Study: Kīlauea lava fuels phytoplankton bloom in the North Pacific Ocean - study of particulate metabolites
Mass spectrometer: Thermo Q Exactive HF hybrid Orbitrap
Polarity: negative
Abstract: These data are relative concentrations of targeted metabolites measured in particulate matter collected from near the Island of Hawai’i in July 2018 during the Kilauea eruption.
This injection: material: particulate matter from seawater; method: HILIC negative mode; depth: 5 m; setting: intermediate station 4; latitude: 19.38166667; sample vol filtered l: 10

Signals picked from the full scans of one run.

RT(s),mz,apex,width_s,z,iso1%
1274,132.9833,1.2e6,18,-,-
1274,114.9351,4.2e5,6,-,-
1275,60.9832,5.7e5,13,-,-
1277,90.9702,3.7e6,381,-,-
1278,156.0116,5.8e6,418,-,-
1279,75.9934,8.6e5,386,-,-
1280,114.9352,4.8e5,15,-,-
1283,132.0557,4.2e5,7,-,-
1283,157.0149,4.0e5,181,-,-
1284,76.9902,9.4e5,383,-,-
1287,139.9371,5.1e5,13,-,-
1288,109.9409,7.8e5,17,-,-
1290,135.9441,8.6e6,17,1,4
1291,106.0399,5.5e6,3,1,5
1291,91.0290,2.5e6,4,-,-
1291,92.0242,2.4e6,6,-,-
1291,107.0352,2.3e6,4,-,-
1291,134.0350,1.8e6,6,-,-
1291,136.0507,1.3e6,7,-,-
1291,148.0508,1.2e6,4,-,-
1291,110.0349,1.0e6,7,-,-
1291,105.0447,9.2e5,6,-,-
1291,164.0459,8.1e5,7,-,-
1291,131.0354,7.7e5,5,-,-
1291,124.0506,7.6e5,6,-,-
1291,145.0511,6.9e5,6,-,-
1291,175.0619,6.0e5,7,-,-
1291,132.0557,5.9e5,4,-,-
1291,120.0556,5.7e5,6,-,-
1291,123.0553,5.6e5,6,-,-
1291,130.0401,5.1e5,6,-,-
1291,121.0509,5.0e5,7,-,-
1291,117.0196,4.6e5,7,-,-
1291,135.0303,4.5e5,7,-,-
1291,173.0463,4.3e5,5,-,-
1291,187.0620,3.9e5,5,-,-
1291,111.0553,3.6e5,6,-,-
1292,83.0239,7.8e6,5,-,-
1292,68.0129,7.2e6,5,-,-
1292,109.0396,3.5e6,5,-,-
1292,122.0349,3.0e6,7,-,-
1292,98.0236,2.7e6,5,-,-
1292,95.0239,2.1e6,6,-,-
1292,111.0189,1.8e6,7,-,-
1292,82.0286,1.6e6,7,-,-
1292,75.0076,1.1e6,5,-,-
1292,97.0032,9.8e5,4,-,-
1292,87.0076,8.1e5,8,-,-
1292,112.0029,7.7e5,5,-,-
1292,93.0334,5.3e5,6,-,-
1292,82.0399,4.6e5,7,-,-
1292,85.9984,4.1e5,4,-,-
